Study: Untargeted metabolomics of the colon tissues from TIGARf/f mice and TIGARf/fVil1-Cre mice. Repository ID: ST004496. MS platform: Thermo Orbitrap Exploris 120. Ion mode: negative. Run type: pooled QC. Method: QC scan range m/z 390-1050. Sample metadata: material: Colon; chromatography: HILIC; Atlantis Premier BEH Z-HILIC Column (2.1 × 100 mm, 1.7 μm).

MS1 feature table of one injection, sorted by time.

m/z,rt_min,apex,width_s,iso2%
467.1715,0.37,2.9e4,6,-
391.2829,0.37,2.9e4,3,-
408.2338,0.37,2.9e4,3,-
416.2412,0.37,2.6e4,2,-
590.2049,0.37,2.5e4,4,-
441.3003,0.37,2.2e4,3,-
459.2286,0.37,2.1e4,4,-
461.3633,0.37,1.8e4,5,-
754.0844,0.37,1.7e4,2,-
914.5899,0.38,5.6e4,3,-
507.0302,0.38,5.5e4,5,-
669.5061,0.38,5.1e4,2,-
431.0322,0.38,4.6e4,5,-
659.4634,0.38,4.3e4,2,-
895.5779,0.38,4.3e4,2,-
630.4843,0.38,4.1e4,2,-
954.5412,0.38,3.8e4,3,-
607.4695,0.38,3.7e4,2,-
579.5353,0.38,3.6e4,4,-
794.5766,0.38,3.5e4,3,-
547.4706,0.38,3.4e4,3,-
810.4697,0.38,3.3e4,3,-
741.6024,0.38,3.3e4,2,-
409.3318,0.38,3.2e4,3,-
575.5027,0.38,3.2e4,3,-
467.2385,0.38,3.2e4,2,-
441.2526,0.38,3.2e4,3,-
876.6071,0.38,3.0e4,2,-
523.4727,0.38,3.0e4,4,-
1004.5820,0.38,2.9e4,4,-
617.5484,0.38,2.9e4,3,-
911.1751,0.38,2.7e4,2,-
891.5468,0.38,2.7e4,2,-
741.4672,0.38,2.6e4,2,-
918.6206,0.38,2.6e4,2,-
397.3316,0.38,2.5e4,5,-
414.2259,0.38,2.4e4,3,-
839.5153,0.38,2.3e4,3,-
617.5130,0.38,2.3e4,2,-
713.5715,0.38,2.3e4,2,-
680.0649,0.38,2.3e4,2,-
425.3633,0.38,2.2e4,3,-
551.4674,0.38,2.0e4,4,-
619.5299,0.38,1.8e4,4,-
433.0295,0.38,1.8e4,3,-
433.2543,0.38,1.6e4,3,-
451.0216,0.38,1.6e4,3,-
641.0167,0.38,1.4e4,4,-
395.2432,0.38,1.2e4,5,-
948.5935,0.39,5.7e4,4,-
728.4671,0.39,5.6e4,2,-
921.7094,0.39,5.5e4,2,-
504.2156,0.39,5.3e4,5,-
736.5188,0.39,5.2e4,4,-
1010.7788,0.39,5.2e4,2,-
776.5812,0.39,4.9e4,3,-
807.4950,0.39,4.9e4,4,-
777.4689,0.39,4.9e4,2,59
875.5915,0.39,4.9e4,4,-
700.4348,0.39,4.7e4,3,-
804.6157,0.39,4.6e4,4,-
1013.5023,0.39,4.6e4,4,-
901.5531,0.39,4.6e4,4,-
986.7783,0.39,4.6e4,3,-
745.5037,0.39,4.3e4,3,-
445.2541,0.39,4.0e4,3,-
893.5621,0.39,3.7e4,2,-
901.5060,0.39,3.6e4,3,-
878.5119,0.39,3.5e4,4,-
952.5268,0.39,3.5e4,3,-
902.5102,0.39,3.5e4,3,-
837.1572,0.39,3.5e4,2,-
989.5016,0.39,3.4e4,4,-
833.5715,0.39,3.1e4,4,-
715.5866,0.39,3.1e4,2,-
944.5077,0.39,3.0e4,3,-
810.5684,0.39,2.9e4,2,-
877.6087,0.39,2.8e4,3,-
517.2154,0.39,2.8e4,4,-
663.4577,0.39,2.7e4,2,-
601.4808,0.39,2.5e4,3,-
920.5059,0.39,2.4e4,2,-
968.5160,0.39,2.3e4,3,-
899.5356,0.39,2.3e4,3,-
1015.5167,0.39,2.2e4,4,-
573.4489,0.39,2.1e4,4,-
783.4464,0.39,2.0e4,3,-
579.5002,0.39,2.0e4,4,-
548.4319,0.39,1.9e4,2,-
531.3674,0.39,1.9e4,4,-
893.6749,0.39,1.7e4,2,-
716.5223,0.39,5.7e4,4,-
549.4294,0.39,5.0e4,2,-
906.5397,0.39,4.9e4,4,-
792.5284,0.39,4.9e4,4,-
956.5568,0.39,4.2e4,2,-
920.5619,0.39,3.9e4,4,-
805.6165,0.39,3.9e4,4,-
1034.7774,0.39,3.8e4,2,-
401.2801,0.39,3.1e4,2,-
751.5447,0.39,3.0e4,5,-
756.4429,0.39,2.9e4,4,-
639.4575,0.39,2.9e4,2,-
763.1374,0.39,2.8e4,3,-
926.5072,0.39,2.6e4,3,-
606.0474,0.39,2.5e4,2,-
832.5657,0.41,4.3e4,3,-
502.2450,0.41,4.2e4,5,-
410.2378,0.41,4.1e4,5,-
786.5279,0.41,3.8e4,3,-
665.2483,0.41,3.7e4,4,-
926.6085,0.41,3.7e4,4,-
584.2486,0.41,3.3e4,4,-
505.4249,0.41,3.2e4,5,-
541.2334,0.41,2.5e4,4,-
599.2190,0.41,2.3e4,4,-
477.1967,0.41,2.1e4,5,-
586.2194,0.42,5.0e4,6,-
896.5653,0.42,4.2e4,4,-
589.1945,0.42,4.1e4,5,-
714.5070,0.42,3.9e4,4,-
927.5675,0.42,3.5e4,4,-
753.4698,0.42,3.2e4,4,-
905.5294,0.42,3.0e4,4,-
741.5268,0.42,2.7e4,4,-
532.0286,0.42,2.6e4,2,-
980.5806,0.42,2.5e4,4,-
437.1436,0.42,2.5e4,4,-
815.5191,0.42,2.4e4,4,-
700.5273,0.42,2.0e4,3,-
562.1759,0.42,2.0e4,3,-
737.5228,0.42,1.8e4,3,-
431.1932,0.42,1.6e4,2,-
727.4547,0.42,1.5e4,2,-
785.5455,0.42,1.5e4,3,-
897.6428,0.42,1.4e4,2,-
1007.5527,0.42,1.2e4,3,-
778.5569,0.43,4.3e4,4,-
668.2227,0.43,2.5e4,5,-
1006.5982,0.43,2.0e4,4,-
671.1972,0.43,2.0e4,3,-
907.5424,0.43,1.6e4,4,-
407.2563,0.43,1.5e4,2,-
559.2010,0.43,1.4e4,5,-
437.3033,0.43,1.4e4,2,-
698.5128,0.43,1.2e4,2,-
708.4450,0.44,3.1e4,4,-
674.8430,0.44,2.0e4,7,-
799.7664,0.44,1.6e4,6,-
538.2783,0.44,1.4e4,2,-
447.3472,0.44,1.2e4,4,-
456.8828,0.44,1.1e4,7,-
787.5980,0.44,2.8e4,5,-
624.3886,0.44,2.0e4,3,-
687.5438,0.45,3.2e4,7,-
789.6117,0.45,1.7e4,5,-
409.2724,0.45,1.5e4,4,-
1019.4876,0.45,1.3e4,5,-
631.8102,0.45,1.1e4,7,-
747.5662,0.46,2.8e4,4,-
630.3411,0.46,2.6e4,5,-
733.5494,0.46,2.1e4,5,-
757.7829,0.46,1.6e4,7,-
668.8941,0.46,1.4e4,5,-
596.3578,0.47,1.8e4,5,-
677.8180,0.47,1.7e4,8,-
934.5099,0.47,1.2e4,5,-
501.9135,0.48,1.5e4,7,-
647.8245,0.48,1.5e4,6,-
416.9359,0.48,1.3e4,6,-
433.3316,0.48,2.5e4,5,-
748.5676,0.48,1.4e4,6,-
842.7597,0.48,1.3e4,3,-
461.8540,0.48,1.3e4,4,-
826.7867,0.48,1.2e4,5,-
546.8321,0.48,1.1e4,5,-
498.9388,0.48,1.1e4,7,-
693.7916,0.48,1.1e4,3,-
741.8087,0.49,2.4e4,7,-
645.7865,0.49,1.7e4,7,-
540.2942,0.49,1.6e4,5,-
671.8688,0.49,1.4e4,7,-
602.8658,0.49,1.3e4,6,-
884.7446,0.49,1.1e4,4,-
638.4394,0.50,3.2e4,7,-
714.7899,0.50,1.9e4,8,-
730.7643,0.50,1.6e4,7,-
664.4550,0.50,1.2e4,3,-
911.7641,0.50,1.1e4,4,-
459.8571,0.51,2.8e4,8,-
629.8125,0.51,2.4e4,7,-
469.2962,0.51,1.8e4,6,-
551.0320,0.51,1.4e4,6,-
735.7764,0.51,1.3e4,5,-
504.8882,0.51,1.2e4,7,-
608.8722,0.51,1.1e4,5,-
538.3527,0.52,2.4e4,3,-
568.8790,0.52,2.1e4,7,-
732.8024,0.52,1.4e4,6,-
589.8655,0.52,1.3e4,7,-
